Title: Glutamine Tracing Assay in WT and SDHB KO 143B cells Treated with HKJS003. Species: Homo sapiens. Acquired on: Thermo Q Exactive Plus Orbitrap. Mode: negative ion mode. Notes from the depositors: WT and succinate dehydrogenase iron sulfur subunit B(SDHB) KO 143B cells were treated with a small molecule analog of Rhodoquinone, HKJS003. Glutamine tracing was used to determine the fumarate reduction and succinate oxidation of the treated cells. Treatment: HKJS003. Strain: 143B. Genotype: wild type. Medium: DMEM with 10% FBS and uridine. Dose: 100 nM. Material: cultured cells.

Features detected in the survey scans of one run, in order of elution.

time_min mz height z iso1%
10.37 167.045 7.9e4 - -
10.37 275.089 7.8e4 - -
10.37 106.043 7.5e4 - -
10.37 136.039 7.4e4 - -
10.37 245.079 7.2e4 - -
10.37 253.121 7.0e4 - -
10.37 244.120 6.9e4 - -
10.37 270.111 6.9e4 - -
10.37 140.034 6.9e4 - -
10.37 122.054 6.7e4 - -
10.37 238.073 6.6e4 - -
10.37 279.100 6.5e4 - -
10.37 235.074 6.3e4 - -
10.37 233.068 6.3e4 - -
10.37 223.083 6.3e4 - -
10.37 245.116 6.2e4 - -
10.37 95.060 6.2e4 - -
10.40 234.914 8.5e4 - -
10.40 169.097 8.1e4 - -
10.40 352.850 9.3e4 1 18
10.42 289.068 4.5e5 1 9
10.42 271.058 1.6e5 1 11
10.42 136.961 1.1e5 - -
10.42 153.091 8.2e4 - -
10.42 97.028 7.9e4 - -
10.42 130.094 7.7e4 - -
10.42 226.942 7.0e4 - -
10.42 276.896 6.2e4 - -
10.44 216.853 1.9e5 - -
10.44 113.060 8.8e4 - -
10.44 388.994 8.0e4 1 17
10.47 118.950 1.6e5 - -
10.47 145.086 9.2e4 - -
10.47 90.026 7.7e4 - -
10.47 134.054 6.8e4 - -
10.49 136.949 1.2e5 - -
10.49 336.888 1.1e5 - -
10.49 294.832 1.1e5 - -
10.49 252.924 8.3e4 - -
10.49 156.041 8.3e4 - -
10.49 141.066 8.2e4 - -
10.49 112.998 7.7e4 - -
10.49 220.900 6.5e4 - -
10.52 166.061 3.2e5 - -
10.52 76.003 2.5e5 - -
10.52 137.046 1.8e5 - -
10.52 196.903 1.2e5 - -
10.52 119.035 1.1e5 - -
10.52 187.073 1.1e5 - -
10.52 273.883 1.0e5 - -
10.52 129.029 8.7e4 - -
10.52 136.014 8.1e4 - -
10.52 131.043 7.6e4 - -
10.52 238.910 7.3e4 - -
10.54 109.003 1.2e5 - -
10.54 112.003 7.4e4 - -
10.54 206.068 7.3e4 - -
10.54 76.987 6.8e4 - -
10.57 272.884 4.5e5 - -
10.57 158.943 1.1e5 - -
10.57 144.019 7.8e4 - -
10.57 101.034 7.1e4 - -
10.57 338.067 1.3e5 - -
10.59 84.019 1.3e5 - -
10.59 92.032 9.0e4 - -
10.59 197.058 7.0e4 - -
10.59 350.861 6.6e4 - -
10.59 648.135 6.8e4 - -
10.61 138.066 4.7e5 - -
10.61 147.030 3.0e5 - -
10.61 203.057 2.1e5 - -
10.61 149.035 1.7e5 - -
10.61 192.911 1.5e5 - -
10.61 118.004 1.4e5 - -
10.61 115.029 1.3e5 - -
10.61 97.003 1.3e5 - -
10.61 168.040 1.2e5 - -
10.61 158.054 1.1e5 - -
10.61 164.057 1.1e5 - -
10.61 174.041 1.1e5 - -
10.61 123.038 1.0e5 - -
10.61 160.070 9.6e4 - -
10.61 119.043 9.5e4 - -
10.61 186.041 8.4e4 - -
10.61 139.014 7.9e4 - -
10.61 176.065 7.7e4 - -
10.61 216.052 7.6e4 - -
10.61 186.067 7.4e4 - -
10.61 204.052 7.4e4 - -
10.61 163.050 7.1e4 - -
10.61 137.071 7.1e4 - -
10.61 151.070 6.8e4 - -
10.61 199.098 6.8e4 - -
10.61 121.003 6.7e4 - -
10.61 221.068 6.6e4 - -
10.61 245.079 6.5e4 - -
10.61 217.084 6.2e4 - -
10.64 236.023 2.7e5 - -
10.64 88.987 1.2e5 - -
10.64 172.957 1.1e5 - -
10.64 90.970 7.4e4 - -
10.64 244.952 7.4e4 - -
10.64 116.042 6.8e4 - -
10.64 83.013 6.4e4 - -
10.66 266.901 2.2e5 - -
10.69 166.974 2.7e5 - -
10.69 155.071 8.4e4 - -
10.69 178.902 6.7e4 - -
10.69 180.041 6.3e4 - -
10.71 118.050 1.0e5 - -
10.71 234.872 7.0e4 - -
10.73 173.118 8.7e4 - -
10.74 588.076 7.0e4 - -
10.74 643.162 6.7e4 - -
10.76 275.089 1.8e5 1 8
10.76 639.143 8.1e4 1 46
10.78 668.064 8.7e4 - -
10.78 638.145 8.5e4 - -
10.79 677.099 1.6e5 - -
10.81 261.073 3.6e5 - -
10.81 310.584 3.0e5 2 37
10.81 308.076 2.7e5 2 36
10.81 620.174 1.8e5 - -
10.81 673.080 3.1e5 - -
10.81 678.097 2.8e5 - -
10.81 674.078 2.6e5 1 61
10.81 679.094 2.6e5 1 60
10.81 644.159 8.2e4 1 43
10.81 669.062 7.4e4 1 51
10.83 229.046 2.6e5 - -
10.83 310.086 2.0e5 - -
10.83 615.158 1.1e5 - -
10.83 273.002 8.2e4 - -
10.84 672.083 2.2e5 - -
10.84 409.061 1.3e5 - -
10.84 667.066 7.2e4 - -
10.86 307.578 3.0e5 - -
10.86 138.970 1.4e5 - -
10.86 305.069 9.3e4 2 62
10.86 404.044 7.8e4 - -
10.86 83.013 6.9e4 - -
10.86 87.019 6.8e4 - -
10.88 104.024 1.6e5 - -
10.88 345.025 1.2e5 - -
10.88 172.070 1.1e5 - -
10.88 252.915 1.0e5 - -
10.88 123.038 9.6e4 - -
10.88 144.110 9.4e4 - -
10.88 131.043 7.9e4 - -
10.88 93.045 7.7e4 - -
10.88 136.014 7.5e4 - -
10.88 95.060 7.4e4 - -
10.88 370.969 7.3e4 - -
10.88 178.073 7.2e4 - -
10.88 372.985 2.9e5 1 6
10.90 174.937 4.6e5 - -
10.90 94.003 3.5e5 - -
10.90 108.056 3.0e5 - -
10.90 194.936 3.0e5 - -
10.90 117.020 2.8e5 - -
10.90 251.962 2.6e5 2 29
10.90 190.062 1.3e5 - -
10.90 218.104 1.3e5 - -
10.90 201.089 1.1e5 - -
10.90 282.953 1.1e5 - -
10.90 108.032 1.1e5 - -
10.90 192.077 1.1e5 - -
10.90 144.019 1.1e5 - -
10.90 126.019 1.1e5 - -
10.90 374.943 1.0e5 - -
10.90 92.032 1.0e5 - -
10.90 106.036 9.6e4 - -
10.90 180.041 9.4e4 - -
10.90 168.041 9.1e4 - -
10.90 129.029 8.6e4 - -
10.90 215.068 8.6e4 - -
10.90 186.067 8.3e4 - -
10.90 137.027 8.2e4 - -
10.90 135.038 8.0e4 - -
10.90 217.084 7.9e4 - -
10.90 141.066 7.9e4 - -
10.90 137.054 7.7e4 - -
10.90 174.041 7.7e4 - -
10.90 163.051 7.5e4 - -
10.90 164.057 7.5e4 - -
10.90 122.071 7.4e4 - -
10.90 168.077 6.9e4 - -
10.90 121.059 6.8e4 - -
10.90 194.057 6.6e4 - -
10.90 153.066 6.5e4 - -
10.93 216.909 3.1e5 - -
10.93 402.995 2.6e5 1 8
10.93 118.941 2.1e5 - -
10.93 196.923 2.0e5 - -
10.93 98.963 1.5e5 - -
10.93 97.958 1.0e5 - -
10.93 216.981 1.0e5 - -
10.93 197.885 1.0e5 - -
10.93 254.904 8.6e4 - -
10.93 182.056 8.0e4 - -
